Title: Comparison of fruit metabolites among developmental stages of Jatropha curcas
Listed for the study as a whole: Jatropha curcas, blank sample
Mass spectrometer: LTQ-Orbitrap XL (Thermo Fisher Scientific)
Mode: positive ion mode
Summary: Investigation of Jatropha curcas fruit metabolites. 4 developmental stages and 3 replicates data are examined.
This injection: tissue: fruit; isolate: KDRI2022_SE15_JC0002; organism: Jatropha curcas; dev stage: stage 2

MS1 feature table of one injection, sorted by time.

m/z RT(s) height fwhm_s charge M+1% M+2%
433.258 2492 6.9e4 16 1 27 -
814.487 2494 1.4e5 13 1 50 15
178.607 2494 7.5e4 16 - - -
293.218 2496 2.3e5 14 1 19 70
293.202 2496 2.0e5 14 1 21 -
293.222 2496 1.5e5 14 1 17 108
293.194 2496 1.1e5 13 1 21 -
915.567 2496 8.5e4 11 1 50 18
293.198 2496 8.1e4 12 1 29 -
398.288 2496 6.8e4 11 - - -
623.364 2496 6.5e4 14 - - -
585.415 2498 6.9e5 11 1 40 5
310.238 2498 4.7e5 14 1 22 -
331.167 2498 3.1e5 14 1 25 8
602.442 2498 2.1e5 11 1 36 6
311.222 2498 1.7e5 13 1 22 -
186.596 2498 1.5e5 16 2 24 -
294.219 2498 9.5e4 13 - - -
639.335 2498 9.2e4 13 1 43 -
312.185 2499 8.4e4 14 2 55 -
293.224 2499 6.8e4 14 - - -
561.273 2501 2.7e5 14 1 27 6
421.295 2501 6.8e4 16 1 29 -
853.477 2501 6.6e4 11 1 53 -
579.283 2505 4.3e5 14 1 27 5
596.310 2505 4.3e5 16 1 28 -
601.265 2506 9.9e4 18 1 37 -
395.279 2508 1.1e5 16 1 27 -
404.301 2508 6.9e4 14 1 26 -
594.451 2510 1.3e5 10 1 35 -
409.256 2510 1.2e5 12 1 20 -
571.435 2510 1.0e5 9 1 41 -
178.598 2513 7.5e4 12 - - -
487.297 2515 6.7e4 28 1 38 -
341.250 2517 8.9e4 32 1 20 -
337.177 2517 8.1e4 14 1 19 -
315.196 2519 7.8e4 13 - - -
295.227 2521 4.4e5 12 1 22 -
313.237 2521 3.3e5 12 1 19 -
335.219 2522 1.5e5 14 1 24 -
553.425 2528 6.9e5 9 1 40 7
391.245 2528 6.0e5 12 1 20 -
818.412 2528 2.0e5 591 - - -
171.149 2528 1.6e5 74 - - -
407.219 2529 1.3e5 14 1 26 9
311.222 2533 8.3e4 26 1 24 -
569.420 2535 1.2e5 11 1 35 -
275.201 2537 6.6e5 17 1 17 -
334.238 2537 1.6e5 21 1 19 -
605.496 2537 7.1e4 13 1 35 -
507.269 2546 2.6e5 38 1 25 -
405.264 2546 9.1e4 14 1 29 -
467.277 2548 5.6e5 37 1 24 3
458.311 2548 2.8e5 12 1 26 -
423.274 2548 2.4e5 14 1 26 -
463.267 2548 1.2e5 14 1 26 -
523.243 2548 9.2e4 38 1 20 -
479.241 2548 7.1e4 14 1 22 -
969.568 2548 7.0e4 23 1 48 15
313.274 2550 4.5e5 37 1 19 2
502.314 2550 1.3e5 37 1 23 -
1052.556 2550 6.8e4 29 2 95 -
449.266 2552 1.1e5 36 1 25 -
309.206 2554 8.3e4 14 1 16 -
315.195 2556 3.6e5 12 1 26 -
331.188 2556 1.1e5 12 - - -
391.245 2556 9.9e4 19 1 26 -
369.263 2556 7.2e4 12 1 21 -
325.237 2567 3.4e5 13 1 21 -
503.277 2567 7.1e4 70 - - -
347.219 2569 7.8e4 11 1 22 -
579.293 2575 1.6e5 19 1 34 -
614.330 2575 1.1e5 19 1 29 -
337.274 2575 1.1e5 21 1 33 -
597.303 2577 4.3e5 21 1 31 6
619.285 2577 9.5e4 19 1 30 -
551.853 2581 7.8e4 331 2 39 -
458.311 2582 1.2e5 13 1 27 -
423.274 2584 2.9e5 13 1 28 -
405.263 2584 1.2e5 11 1 26 -
513.306 2586 3.9e5 13 1 29 4
548.343 2586 1.9e5 13 1 29 -
553.298 2586 9.2e4 13 1 26 -
112.087 2590 9.3e4 548 - - -
235.185 2597 1.0e5 44 - - -
235.175 2597 8.8e4 84 - - -
407.279 2601 8.2e4 13 1 29 -
476.277 2605 1.7e5 21 1 28 -
534.364 2606 7.8e4 14 1 27 -
315.193 2610 5.1e5 18 1 19 -
607.397 2610 1.7e5 11 1 39 6
275.200 2612 5.5e5 18 1 18 -
331.167 2612 1.3e5 16 1 18 -
171.102 2612 8.3e4 10 - - -
393.240 2615 2.1e5 56 1 22 -
342.264 2619 3.5e5 13 1 27 -
363.193 2619 1.2e5 14 1 24 -
325.237 2620 2.1e5 20 1 20 -
597.303 2626 8.7e4 44 - - -
235.185 2626 8.7e4 120 - - -
423.274 2626 8.4e4 20 1 30 -
506.324 2639 3.7e5 18 1 28 3
557.456 2640 2.4e5 14 1 37 10
235.175 2642 7.5e4 26 - - -
787.604 2644 2.7e5 533 - - -
353.269 2644 1.3e5 13 1 21 -
393.261 2646 8.0e4 13 1 22 -
327.078 2650 7.8e4 13 1 17 -
336.253 2652 6.7e4 20 - - -
235.175 2655 8.0e4 15 - - -
333.203 2655 7.2e4 17 1 19 -
295.227 2659 6.8e5 19 1 20 2
321.242 2661 3.9e5 11 1 21 -
277.216 2661 1.2e5 19 1 20 -
607.511 2661 6.7e4 20 - - -
353.268 2666 1.8e5 11 1 20 -
480.308 2666 1.1e5 15 1 21 -
393.261 2666 9.2e4 13 1 20 -
546.278 2674 1.2e5 276 - - -
551.351 2674 1.1e5 315 - - -
244.191 2685 8.1e4 61 - - -
235.175 2685 7.9e4 33 - - -
786.601 2687 5.3e5 547 - - -
293.211 2687 2.1e5 13 1 18 -
327.253 2687 1.3e5 11 1 24 -
423.311 2694 5.4e5 17 1 30 3
463.303 2696 1.6e5 15 1 28 -
277.216 2702 5.5e5 12 1 18 -
336.253 2702 1.5e5 12 1 22 -
235.175 2703 8.4e4 43 - - -
358.368 2708 1.1e5 75 - - -
542.322 2712 1.3e5 29 - - -
317.209 2714 1.8e5 14 1 19 -
1039.673 2716 7.5e4 18 1 67 18
349.235 2723 3.1e5 13 1 17 -
344.279 2723 8.2e4 14 - - -
545.944 2725 1.4e5 455 - - -
541.281 2727 4.5e5 501 - - -
818.914 2727 1.7e5 599 - - -
327.253 2737 9.9e4 27 1 15 -
317.209 2739 2.2e5 13 1 18 -
235.175 2741 7.2e4 18 - - -
316.285 2756 6.9e4 13 1 16 -
235.185 2759 1.2e5 44 - - -
235.175 2759 1.0e5 44 - - -
541.615 2767 1.3e5 346 - - -
353.269 2772 1.0e5 11 1 26 -
261.170 2776 8.8e4 11 - - -
507.272 2780 1.1e5 30 1 25 -
235.176 2786 6.9e4 17 - - -
419.256 2795 7.6e4 41 - - -
437.266 2802 3.4e5 43 1 22 -
411.251 2802 1.3e5 35 1 22 -
295.227 2810 1.5e5 13 1 22 -
471.191 2822 8.2e4 73 - - -
843.479 2822 6.6e4 40 1 51 -
279.159 2824 1.3e5 24 1 15 -
450.262 2826 5.9e5 51 - - -
261.221 2826 2.3e5 49 1 20 -
455.217 2828 2.5e5 67 - - -
1297.692 2828 1.5e5 26 1 70 28
1103.703 2828 8.7e4 1264 - - -
847.453 2828 7.5e4 26 1 42 -
1026.530 2830 1.9e5 49 2 115 -
887.446 2830 1.1e5 49 1 55 -
1042.513 2830 7.7e4 38 - - -
451.265 2836 1.3e5 51 - - -
1041.510 2836 1.3e5 42 - - -
235.175 2838 7.4e4 35 - - -
236.165 2841 2.0e5 14 1 14 -
338.269 2845 7.2e4 12 1 21 -
235.175 2845 6.7e4 41 - - -
297.242 2847 3.6e5 12 1 19 -
279.232 2847 1.3e5 12 1 22 -
235.175 2861 8.0e4 44 - - -
520.340 2863 4.2e5 43 1 32 4
647.543 2863 2.5e5 11 1 39 9
959.829 2863 1.6e5 13 1 75 25
196.112 2863 9.5e4 14 2 22 -
745.520 2863 9.4e4 14 1 52 -
372.242 2863 7.3e4 13 2 42 -
1057.806 2863 6.7e4 11 1 72 20
243.211 2863 6.7e4 18 1 19 -
291.232 2874 2.4e5 11 1 19 -
235.185 2887 7.9e4 24 - - -
226.159 2888 9.8e4 11 1 19 -
353.269 2900 2.3e5 13 1 23 -
235.175 2911 7.3e4 37 - - -
392.288 2916 7.5e4 50 1 12 -
391.284 2924 2.9e5 47 - - -
235.184 2924 1.2e5 24 1 14 -
235.186 2924 1.1e5 28 1 15 -
235.176 2924 1.0e5 13 - - -
327.272 2943 1.1e5 132 - - -
307.227 2944 1.9e5 11 1 19 -
415.225 2958 3.1e5 45 - - -
865.464 2958 6.9e4 32 1 40 -
416.228 2964 7.2e4 45 - - -
293.248 2977 9.8e4 11 1 20 -
102.091 2983 6.3e5 13 - - -
